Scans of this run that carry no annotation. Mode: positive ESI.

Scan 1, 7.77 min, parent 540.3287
368.318; 12 | 357.329; 4 | 356.325; 26 | 355.320; 100 | 347.194; 3 | 322.309; 3
281.284; 5 | 200.948; 13 | 184.068; 11 | 173.016; 17 | 155.006; 16 | 106.040; 3
104.100; 5 | 98.976; 4 | 97.092; 3 | 88.029; 7

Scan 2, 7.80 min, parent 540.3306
368.316; 13 | 356.325; 16 | 355.322; 100 | 347.192; 5 | 200.949; 18 | 184.069; 39
173.018; 15 | 155.005; 23 | 109.094; 4 | 106.042; 5 | 104.097; 5 | 88.032; 6

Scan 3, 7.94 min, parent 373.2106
373.210; 100 | 371.162; 4 | 184.068; 14

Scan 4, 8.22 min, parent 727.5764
725.555; 12 | 668.492; 5 | 667.488; 8 | 666.485; 21 | 543.497; 11 | 542.492; 27
185.073; 8 | 184.069; 100 | 146.977; 5 | 86.087; 5

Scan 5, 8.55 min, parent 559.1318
559.131; 100 | 299.060; 4 | 216.922; 4

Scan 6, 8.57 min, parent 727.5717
727.568; 6 | 725.550; 5 | 667.487; 5 | 666.487; 13 | 543.495; 6 | 542.493; 14
185.073; 8 | 184.069; 100 | 146.975; 4 | 124.994; 3

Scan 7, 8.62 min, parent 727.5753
727.571; 5 | 725.560; 7 | 668.494; 4 | 667.487; 6 | 666.483; 15 | 544.506; 6
543.495; 7 | 542.490; 15 | 185.074; 7 | 184.069; 100 | 146.976; 6

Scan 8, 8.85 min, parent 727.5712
727.568; 4 | 725.556; 13 | 668.504; 7 | 667.477; 5 | 666.483; 20 | 544.508; 4
543.493; 7 | 542.492; 17 | 320.859; 4 | 185.072; 8 | 184.069; 100 | 146.976; 6
86.087; 4

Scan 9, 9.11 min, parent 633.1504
633.149; 100 | 492.471; 5 | 467.244; 5 | 329.238; 9 | 265.273; 8 | 264.266; 17
226.952; 12 | 226.872; 9 | 184.885; 5 | 158.958; 12

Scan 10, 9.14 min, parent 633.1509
633.149; 100 | 357.071; 4 | 294.865; 8 | 286.014; 3 | 282.272; 4 | 265.268; 4
264.269; 15 | 252.272; 7 | 226.949; 4 | 226.876; 5 | 216.914; 4 | 158.961; 4
145.045; 4 | 90.968; 5

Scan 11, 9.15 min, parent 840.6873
838.670; 17 | 837.661; 38 | 837.466; 8 | 836.660; 12 | 822.683; 18 | 661.632; 15
660.628; 34 | 644.628; 11 | 643.626; 22 | 642.617; 43 | 630.616; 13 | 480.219; 10
479.216; 23 | 282.277; 15 | 265.270; 24 | 264.267; 100 | 252.266; 16 | 184.069; 14

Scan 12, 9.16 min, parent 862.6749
862.673; 100 | 859.584; 3 | 859.444; 4 | 725.562; 2 | 484.172; 2 | 483.191; 5
320.867; 2 | 305.981; 3 | 264.266; 1 | 226.950; 3 | 184.069; 1 | 146.975; 1

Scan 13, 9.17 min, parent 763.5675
763.574; 20 | 706.509; 4 | 705.504; 21 | 704.500; 31 | 697.525; 5 | 638.460; 5
582.526; 7 | 581.510; 24 | 580.506; 43 | 579.479; 6 | 578.496; 6 | 433.234; 5
226.946; 16 | 216.923; 6 | 185.071; 8 | 184.069; 100 | 179.029; 6 | 146.975; 10

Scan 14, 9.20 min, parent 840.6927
838.664; 20 | 837.660; 39 | 837.461; 10 | 836.658; 12 | 822.678; 13 | 662.637; 7
661.630; 10 | 660.627; 21 | 643.621; 21 | 642.617; 43 | 630.618; 12 | 479.218; 19
282.281; 16 | 265.269; 17 | 264.267; 100 | 252.268; 21 | 226.948; 7 | 184.069; 12

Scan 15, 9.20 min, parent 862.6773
862.676; 100 | 860.462; 3 | 859.451; 3 | 679.648; 2 | 484.194; 3 | 483.188; 5
320.863; 2 | 305.980; 4 | 226.951; 3 | 216.920; 2 | 184.884; 2 | 184.068; 1

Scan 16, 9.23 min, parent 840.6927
838.665; 26 | 837.662; 55 | 836.659; 15 | 823.686; 7 | 822.681; 12 | 661.626; 8
660.635; 23 | 644.633; 11 | 643.623; 19 | 642.618; 41 | 630.618; 15 | 479.216; 15
282.278; 13 | 265.271; 20 | 264.267; 100 | 252.267; 21 | 226.949; 14 | 184.069; 8

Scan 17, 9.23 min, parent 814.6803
797.666; 5 | 796.674; 14 | 636.626; 6 | 635.618; 9 | 634.614; 21 | 633.496; 6
618.615; 10 | 617.611; 13 | 616.603; 39 | 605.607; 7 | 604.596; 7 | 370.365; 5
282.278; 10 | 265.273; 20 | 264.267; 81 | 252.267; 20 | 185.072; 11 | 184.069; 100

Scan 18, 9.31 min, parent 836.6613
836.658; 100 | 834.648; 2 | 833.666; 2 | 822.687; 5 | 661.631; 2 | 660.631; 7
653.654; 2 | 643.621; 4 | 642.620; 8 | 630.612; 2 | 479.220; 4 | 430.914; 2
282.282; 3 | 265.270; 3 | 264.268; 22 | 252.268; 7 | 226.950; 3 | 184.069; 18

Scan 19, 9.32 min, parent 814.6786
797.666; 8 | 796.670; 6 | 635.617; 7 | 634.614; 26 | 618.610; 6 | 617.607; 13
616.603; 36 | 604.604; 9 | 433.228; 4 | 370.365; 6 | 282.279; 16 | 266.275; 5
265.270; 23 | 264.267; 100 | 252.266; 20 | 200.949; 5 | 185.073; 4 | 184.069; 78

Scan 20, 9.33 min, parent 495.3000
495.299; 100 | 493.225; 7 | 252.873; 3 | 244.839; 3 | 242.842; 7 | 226.945; 3
184.884; 15 | 184.071; 6 | 158.959; 9 | 90.968; 5

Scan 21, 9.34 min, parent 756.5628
756.557; 20 | 574.511; 3 | 226.951; 4 | 185.074; 7 | 184.884; 5 | 184.070; 100
86.086; 4

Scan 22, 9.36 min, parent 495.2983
495.299; 100 | 493.224; 8 | 242.847; 4 | 185.887; 4 | 184.884; 24 | 184.068; 11
158.958; 10

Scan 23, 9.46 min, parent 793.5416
727.559; 3 | 726.562; 17 | 725.558; 29 | 668.482; 3 | 667.496; 14 | 666.482; 30
543.492; 6 | 542.490; 16 | 481.234; 9 | 453.196; 5 | 434.235; 3 | 433.236; 9
264.266; 5 | 226.948; 5 | 216.920; 4 | 185.070; 4 | 184.069; 100

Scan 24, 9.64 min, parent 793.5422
727.575; 5 | 726.564; 18 | 725.557; 51 | 668.493; 6 | 667.487; 17 | 666.485; 42
543.492; 10 | 542.491; 25 | 481.234; 12 | 461.264; 10 | 453.204; 12 | 433.231; 9
352.801; 7 | 320.862; 6 | 313.271; 6 | 226.947; 8 | 184.069; 100 | 146.975; 7

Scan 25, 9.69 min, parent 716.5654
698.556; 5 | 537.508; 9 | 536.504; 15 | 521.509; 4 | 520.505; 4 | 519.499; 12
518.493; 29 | 507.495; 4 | 506.490; 4 | 282.279; 15 | 272.256; 6 | 265.269; 24
264.267; 100 | 253.273; 4 | 252.267; 15 | 185.074; 4 | 184.886; 4 | 184.070; 57

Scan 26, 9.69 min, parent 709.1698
709.170; 44 | 707.168; 100 | 336.926; 4 | 200.948; 9 | 186.074; 9 | 185.073; 18
184.069; 45

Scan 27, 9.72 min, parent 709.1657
709.167; 52 | 707.167; 100 | 528.479; 3 | 336.924; 5 | 226.946; 4 | 200.948; 21
186.073; 13 | 185.072; 21 | 184.070; 58 | 158.958; 6

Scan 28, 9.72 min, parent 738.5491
738.549; 73 | 674.608; 7 | 226.951; 4 | 216.921; 4 | 200.948; 6 | 185.072; 5
184.070; 100

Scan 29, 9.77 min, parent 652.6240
652.621; 10 | 636.628; 11 | 635.617; 27 | 634.612; 100 | 616.605; 17 | 394.362; 10
335.326; 11 | 318.302; 19 | 301.290; 16 | 300.290; 73 | 283.281; 21 | 282.277; 70
265.252; 21 | 264.266; 86 | 252.876; 10 | 252.266; 13 | 184.885; 13 | 97.093; 7

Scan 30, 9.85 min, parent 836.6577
836.656; 100 | 834.645; 4 | 776.568; 2 | 695.563; 2 | 676.589; 2 | 674.611; 3
660.643; 2 | 653.610; 2 | 642.624; 3 | 362.925; 5 | 294.939; 2 | 282.281; 2
264.267; 6 | 226.948; 14 | 200.950; 4 | 184.070; 10 | 158.962; 2 | 90.968; 2

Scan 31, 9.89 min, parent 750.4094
713.382; 5 | 712.383; 19 | 711.381; 49 | 710.383; 54 | 709.380; 100 | 352.801; 3
216.918; 4 | 200.946; 3

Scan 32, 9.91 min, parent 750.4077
712.384; 19 | 711.379; 58 | 710.384; 51 | 709.380; 100 | 184.070; 4

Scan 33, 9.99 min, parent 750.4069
713.383; 3 | 712.384; 18 | 711.381; 48 | 710.386; 50 | 709.381; 100

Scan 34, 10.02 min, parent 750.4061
713.387; 3 | 712.381; 19 | 711.380; 53 | 710.383; 49 | 709.381; 100

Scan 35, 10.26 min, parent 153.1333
153.134; 100 | 125.101; 12 | 111.085; 7 | 98.075; 5

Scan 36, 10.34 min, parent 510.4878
282.278; 14 | 265.270; 20 | 264.266; 100 | 252.266; 11

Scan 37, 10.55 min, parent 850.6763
850.676; 100 | 848.661; 5 | 420.881; 2 | 352.899; 3 | 342.865; 2 | 227.948; 2
226.949; 11 | 218.918; 3 | 216.921; 12 | 200.947; 3 | 158.960; 3

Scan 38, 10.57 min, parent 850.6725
850.675; 100 | 848.662; 7 | 410.854; 5 | 362.923; 3 | 352.896; 3 | 226.950; 15
216.920; 7 | 200.950; 3 | 158.960; 3

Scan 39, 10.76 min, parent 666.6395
666.639; 9 | 649.632; 31 | 648.632; 43 | 631.626; 8 | 630.616; 10 | 349.349; 6
318.301; 13 | 301.291; 7 | 300.290; 42 | 283.281; 15 | 282.277; 40 | 265.269; 13
264.266; 65 | 252.269; 15 | 226.949; 100 | 200.949; 9 | 158.959; 42 | 90.967; 14

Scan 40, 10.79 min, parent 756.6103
690.627; 12 | 689.624; 45 | 688.623; 100 | 687.608; 5 | 686.607; 13 | 226.949; 18
218.918; 4 | 216.919; 12 | 158.957; 5

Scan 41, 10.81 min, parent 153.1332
153.134; 100 | 137.100; 6 | 126.103; 3 | 125.102; 7 | 111.084; 9 | 98.077; 4
96.072; 11

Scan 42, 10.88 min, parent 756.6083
690.632; 8 | 689.623; 55 | 688.621; 100 | 687.495; 8 | 686.602; 4 | 420.886; 3
352.897; 3 | 226.947; 11 | 218.914; 4 | 216.919; 12 | 158.959; 8 | 90.969; 3

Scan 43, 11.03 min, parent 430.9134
226.948; 35 | 158.959; 65 | 90.968; 100

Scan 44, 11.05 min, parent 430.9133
226.948; 41 | 158.959; 100 | 91.971; 4 | 90.968; 98

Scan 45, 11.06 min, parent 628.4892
625.307; 3 | 562.506; 7 | 561.508; 36 | 560.501; 100 | 251.047; 3 | 226.948; 28
218.917; 10 | 216.919; 8 | 200.949; 10 | 158.959; 26 | 90.967; 14

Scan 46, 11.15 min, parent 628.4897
625.307; 5 | 562.510; 11 | 561.506; 46 | 560.501; 100 | 226.949; 35 | 218.919; 9
216.918; 8 | 200.950; 6 | 158.959; 39 | 90.968; 23

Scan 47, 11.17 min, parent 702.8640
430.911; 7 | 362.926; 16 | 336.185; 4 | 335.183; 18 | 294.938; 5 | 227.951; 4
226.949; 100 | 200.948; 3 | 184.069; 14 | 158.959; 22 | 90.968; 11

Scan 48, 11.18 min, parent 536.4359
444.372; 18 | 282.278; 29 | 267.208; 16 | 265.271; 19 | 264.268; 100 | 200.949; 26
197.129; 13 | 185.128; 15 | 177.161; 14 | 173.126; 13 | 171.112; 16 | 159.111; 17
157.096; 13 | 145.095; 29 | 121.093; 22 | 119.077; 13 | 109.093; 15 | 105.062; 14

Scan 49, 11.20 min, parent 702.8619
430.913; 8 | 362.925; 11 | 335.183; 11 | 294.940; 6 | 227.952; 7 | 226.949; 100
200.948; 4 | 184.068; 14 | 158.959; 29 | 90.968; 9

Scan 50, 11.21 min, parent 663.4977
663.494; 100 | 660.592; 4 | 648.628; 10 | 599.522; 19 | 598.517; 89 | 362.934; 8
351.226; 6 | 320.865; 6 | 313.274; 5 | 300.289; 5 | 294.940; 4 | 282.281; 6
264.268; 6 | 226.949; 90 | 158.959; 49 | 90.968; 12

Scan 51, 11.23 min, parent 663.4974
663.494; 58 | 648.625; 4 | 599.520; 13 | 598.517; 54 | 407.261; 3 | 392.879; 4
362.929; 3 | 351.232; 4 | 300.290; 6 | 294.944; 4 | 282.276; 5 | 264.266; 14
226.949; 100 | 216.919; 4 | 200.951; 5 | 158.959; 48 | 90.968; 11

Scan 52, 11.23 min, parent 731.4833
667.553; 3 | 665.511; 7 | 664.500; 20 | 663.497; 43 | 599.525; 3 | 598.516; 19
456.839; 3 | 430.911; 6 | 362.928; 13 | 320.860; 5 | 294.940; 4 | 227.950; 3
226.949; 100 | 158.959; 36 | 90.967; 10

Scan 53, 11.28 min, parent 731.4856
665.507; 5 | 664.498; 19 | 663.498; 40 | 430.918; 6 | 388.851; 4 | 362.926; 10
351.229; 4 | 294.937; 6 | 226.949; 100 | 158.959; 32 | 90.968; 15

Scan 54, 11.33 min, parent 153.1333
153.133; 100 | 125.099; 14 | 112.092; 2 | 111.085; 4 | 98.076; 7 | 96.072; 15

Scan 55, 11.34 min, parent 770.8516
498.905; 3 | 430.913; 12 | 362.926; 26 | 294.939; 8 | 227.951; 4 | 226.949; 100
158.959; 15 | 90.966; 5

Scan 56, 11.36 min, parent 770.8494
430.913; 15 | 362.924; 25 | 294.937; 7 | 227.952; 6 | 226.949; 100 | 158.959; 17
90.967; 5

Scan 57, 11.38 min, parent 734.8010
673.504; 5 | 666.508; 3 | 665.510; 7 | 430.912; 5 | 362.925; 17 | 294.935; 6
227.951; 4 | 226.948; 100 | 158.959; 36 | 90.967; 7

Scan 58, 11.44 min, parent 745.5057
677.502; 5 | 472.898; 5 | 404.915; 5 | 336.926; 16 | 270.977; 17 | 226.950; 25
200.949; 38 | 158.959; 9 | 134.997; 5 | 123.035; 4 | 84.053; 5 | 83.051; 100

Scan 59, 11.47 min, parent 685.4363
685.436; 100 | 226.949; 1

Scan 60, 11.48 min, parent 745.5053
685.437; 7 | 678.519; 8 | 677.508; 13 | 404.911; 9 | 362.929; 5 | 336.925; 22
270.976; 13 | 268.938; 3 | 226.948; 22 | 200.949; 44 | 158.960; 5 | 134.997; 5
90.968; 5 | 84.055; 5 | 83.051; 100

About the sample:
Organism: Kyphosus vaigiensis
MS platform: maXis
Preparation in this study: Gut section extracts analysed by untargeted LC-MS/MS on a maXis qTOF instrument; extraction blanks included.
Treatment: Gracilaria diet
Setting: farmed
Material: pyloric caeca
Project: Kyphosid gut samples from Kona monodiet trials Feb 2020
Tags: fish, seaweed, digestion, metabolomics
